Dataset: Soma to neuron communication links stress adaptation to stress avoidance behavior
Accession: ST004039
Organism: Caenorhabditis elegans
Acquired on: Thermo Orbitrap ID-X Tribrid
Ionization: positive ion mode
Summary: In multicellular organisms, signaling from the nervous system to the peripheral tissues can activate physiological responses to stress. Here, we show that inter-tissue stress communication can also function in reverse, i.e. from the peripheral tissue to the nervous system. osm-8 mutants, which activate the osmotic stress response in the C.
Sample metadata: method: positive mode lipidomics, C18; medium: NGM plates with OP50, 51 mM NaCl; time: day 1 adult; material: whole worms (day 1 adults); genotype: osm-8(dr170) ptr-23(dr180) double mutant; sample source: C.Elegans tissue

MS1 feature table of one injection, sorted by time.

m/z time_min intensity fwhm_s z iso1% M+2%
298.097 0.65 1.8e6 6 1 11 -
272.186 0.67 5.4e7 6 - - -
346.222 0.70 3.5e6 8 1 21 -
516.332 0.70 2.4e6 5 - - -
474.285 0.72 2.5e7 8 1 28 5
441.332 0.72 3.7e6 8 - - -
286.201 0.72 2.0e6 6 1 18 -
453.167 0.75 2.1e7 6 1 29 6
867.371 0.75 3.8e6 8 1 47 18
258.181 0.75 3.6e6 8 1 9 -
252.132 0.75 3.1e6 6 - - -
266.147 0.75 2.1e6 6 - - -
316.212 0.77 2.4e8 5 1 17 1
274.176 0.77 1.4e7 6 1 9 -
360.238 0.77 6.5e6 12 1 20 -
296.158 0.77 4.9e6 6 - - -
338.194 0.77 4.6e6 6 1 18 -
485.358 0.80 2.4e7 6 1 31 -
555.364 0.80 3.7e6 9 1 39 5
362.759 0.80 2.2e6 8 2 49 -
399.155 0.82 3.0e6 8 1 22 -
393.250 0.82 2.8e6 6 1 21 -
547.280 0.82 2.3e6 8 1 30 -
358.259 0.88 5.3e6 11 1 19 -
460.254 0.88 2.1e6 18 - - -
342.264 0.90 9.3e6 6 1 20 -
384.772 0.90 8.6e6 9 2 49 -
353.222 0.90 4.3e6 5 1 24 -
599.390 0.93 2.6e7 11 1 32 7
768.536 0.93 5.0e6 11 1 46 12
300.199 0.93 3.8e6 8 2 29 -
330.227 0.93 2.4e6 6 1 20 -
511.410 0.93 1.6e6 8 1 27 -
587.311 0.95 4.3e6 8 1 35 7
619.283 0.95 2.1e6 8 1 48 7
430.243 1.08 2.8e7 8 1 23 -
393.286 1.08 6.8e6 9 1 24 3
376.259 1.08 2.6e6 11 1 30 -
421.317 1.08 2.4e6 9 1 24 -
463.364 1.08 2.2e6 11 1 33 -
477.380 1.08 1.9e6 9 1 26 -
473.264 1.16 8.0e6 21 1 34 -
415.211 1.18 3.5e8 12 1 25 4
432.238 1.18 2.0e8 12 1 26 4
460.269 1.18 7.0e7 17 1 28 5
846.442 1.18 6.2e7 11 1 57 17
851.397 1.18 1.4e7 12 1 52 16
458.253 1.18 1.0e7 12 1 28 5
260.121 1.18 5.0e6 9 1 17 -
295.117 1.18 4.8e6 12 1 16 -
397.201 1.18 4.2e6 12 - - -
516.332 1.18 4.1e6 15 1 34 5
488.300 1.18 3.7e6 15 1 28 -
298.201 1.18 2.3e6 6 - - -
356.279 1.18 1.7e6 9 - - -
502.316 1.21 1.9e7 14 1 27 5
437.193 1.21 1.4e7 15 1 25 3
281.138 1.21 1.0e7 14 1 17 -
270.315 1.21 3.1e6 11 - - -
413.217 1.21 2.6e6 11 1 21 -
415.230 1.21 2.6e6 14 - - -
415.197 1.21 2.4e6 17 1 26 -
314.305 1.23 2.7e6 5 - - -
387.193 1.31 1.7e6 9 1 24 -
526.361 1.49 3.0e6 12 2 64 -
556.275 1.51 3.1e6 9 1 27 5
442.289 1.51 2.0e6 12 2 34 -
484.254 1.66 1.5e7 9 1 26 5
512.285 1.66 2.7e6 9 1 30 6
542.324 1.79 1.5e7 12 1 31 6
441.788 1.82 4.0e6 15 - - -
882.568 1.82 3.7e6 17 1 52 17
500.277 1.82 3.4e6 9 1 26 -
713.421 1.94 5.9e6 9 1 43 10
518.324 1.97 3.4e6 14 1 30 5
270.243 2.15 2.3e6 12 1 17 -
301.141 2.17 1.1e7 14 1 17 1
279.159 2.20 1.6e7 12 1 16 -
494.324 2.20 2.4e6 9 1 26 5
288.290 2.20 2.3e6 9 1 18 -
544.339 2.22 4.4e6 21 1 31 6
482.324 2.38 4.8e6 9 1 25 4
478.292 2.45 4.7e6 8 1 24 4
520.339 2.50 1.0e7 11 1 28 5
412.342 2.65 2.0e6 8 1 24 -
284.258 2.73 9.7e6 12 1 19 2
667.950 2.73 1.7e6 14 2 70 -
583.377 2.76 2.8e6 15 2 70 -
466.292 2.78 4.7e6 8 1 24 -
508.339 2.86 2.1e7 9 1 27 4
546.355 2.86 4.1e6 11 1 32 5
466.292 3.01 4.0e6 6 1 24 -
602.350 3.01 2.4e6 17 1 37 8
574.319 3.01 2.2e6 17 1 37 -
426.358 3.06 2.5e6 9 1 27 -
496.339 3.11 3.1e6 9 1 28 5
583.377 3.13 3.8e6 8 2 66 -
1165.746 3.13 1.6e6 8 1 68 29
298.274 3.19 2.4e6 11 1 20 -
480.308 3.21 2.2e7 8 1 26 4
498.804 3.26 3.2e6 8 2 63 -
996.600 3.26 2.4e6 8 1 56 19
544.337 3.26 1.8e6 9 1 29 -
529.399 3.29 8.7e7 8 1 28 5
522.355 3.29 3.1e7 9 1 30 5
528.393 3.29 5.5e6 9 - - -
551.381 3.29 4.7e6 8 1 24 4
454.293 3.29 3.4e6 6 1 22 -
620.392 3.41 3.7e6 14 1 36 7
480.308 3.44 8.7e6 8 1 28 4
487.352 3.44 4.5e6 6 1 28 -
508.303 3.46 3.7e6 6 1 23 -
399.310 3.46 2.9e6 11 1 22 -
439.303 3.46 1.6e6 9 1 24 -
850.542 3.49 3.2e6 11 1 48 -
510.355 3.51 5.7e6 8 1 29 6
531.274 3.54 2.9e6 8 1 39 7
576.332 3.54 2.4e6 9 1 42 -
548.300 3.54 2.0e6 9 1 39 -
672.423 3.54 1.7e6 15 1 34 -
468.308 3.62 6.0e6 8 1 23 -
809.539 3.64 1.8e6 14 2 91 -
440.373 3.67 3.2e6 6 1 32 -
686.439 3.72 3.1e6 11 1 39 -
662.439 3.72 1.9e6 9 1 42 -
654.331 3.74 3.2e7 8 1 36 7
637.305 3.74 6.1e6 8 1 39 7
682.363 3.74 5.2e6 8 1 41 8
476.358 3.74 3.3e6 8 1 23 -
724.410 3.74 3.3e6 8 1 45 -
441.321 3.74 2.9e6 8 1 26 -
680.347 3.74 2.8e6 8 1 35 -
481.313 3.74 1.9e6 8 - - -
504.389 3.74 1.8e6 8 1 30 -
494.324 3.77 4.3e6 6 1 29 -
536.371 3.79 2.1e7 6 1 30 6
724.966 3.79 4.9e6 14 2 81 -
430.389 3.79 2.2e6 8 1 34 -
303.232 3.79 1.9e6 8 1 18 -
640.392 3.82 4.4e6 6 2 79 -
634.407 3.82 2.4e6 9 1 36 -
1279.778 3.82 1.9e6 6 1 79 33
494.324 3.92 4.4e6 8 1 28 -
524.371 4.00 3.3e6 6 1 28 -
326.341 4.05 4.0e6 6 1 24 -
518.368 4.10 1.1e7 8 1 29 5
546.400 4.10 3.8e6 8 1 33 -
523.324 4.10 2.3e6 8 1 31 -
482.324 4.12 7.4e6 6 1 25 -
866.555 4.12 2.8e6 15 1 62 -
858.527 4.17 2.1e6 11 1 54 -
867.056 4.25 3.0e6 15 - - -
781.982 4.28 3.1e6 8 2 85 -
466.329 4.48 6.4e6 8 1 25 -
836.543 4.50 1.8e6 30 1 52 -
468.344 4.58 4.2e6 6 1 27 -
382.368 4.60 1.7e6 6 - - -
923.570 4.81 2.0e6 8 2 109 -
413.266 4.86 3.4e6 15 1 26 3
824.543 5.16 1.6e6 11 1 47 -
540.498 5.31 1.7e6 6 1 37 -
391.284 5.47 1.2e7 55 1 26 3
436.342 5.47 4.2e6 55 1 31 4
838.558 5.49 3.2e6 9 1 53 -
820.548 5.49 1.7e6 11 1 51 -
802.559 5.57 2.2e6 15 1 49 -
371.315 5.62 5.7e6 9 1 23 3
416.373 5.62 2.6e6 8 1 26 -
774.506 5.72 2.6e6 12 1 47 16
812.522 5.97 4.1e6 9 1 57 16
816.574 5.97 2.2e6 17 1 51 -
800.522 6.10 2.7e7 9 1 49 15
822.504 6.10 2.0e6 9 1 52 14
750.506 6.20 2.1e6 14 1 42 11
788.522 6.35 2.5e6 9 1 51 15
738.506 6.40 1.6e6 14 - - -
776.522 6.48 1.1e7 11 1 48 13
848.519 6.56 6.3e6 14 - - -
884.590 6.56 3.1e6 14 1 64 16
814.538 6.56 1.7e6 11 1 66 18
826.537 6.61 2.3e8 11 1 52 15
849.522 6.63 3.4e6 15 - - -
1365.956 6.66 2.4e6 6 1 93 47
540.425 6.68 1.1e7 6 1 33 7
801.552 6.78 3.6e6 9 1 34 -
814.537 6.89 6.7e6 9 1 54 16
752.522 6.89 3.5e6 18 1 48 13
784.491 7.01 2.3e6 8 1 51 28
802.537 7.04 1.0e8 9 1 52 14
824.519 7.04 4.9e6 11 1 55 -
860.590 7.04 2.9e6 9 1 49 13
764.522 7.06 1.2e7 9 1 51 14
440.409 7.09 1.3e7 8 1 31 5
790.537 7.19 1.1e7 11 1 51 14
828.553 7.29 1.0e8 11 1 54 15
850.535 7.29 5.1e6 12 1 54 15
886.606 7.29 2.8e6 11 1 56 17
397.404 7.34 6.3e6 6 1 26 4
379.393 7.34 1.8e6 8 1 29 -
728.522 7.42 2.6e6 11 1 47 11
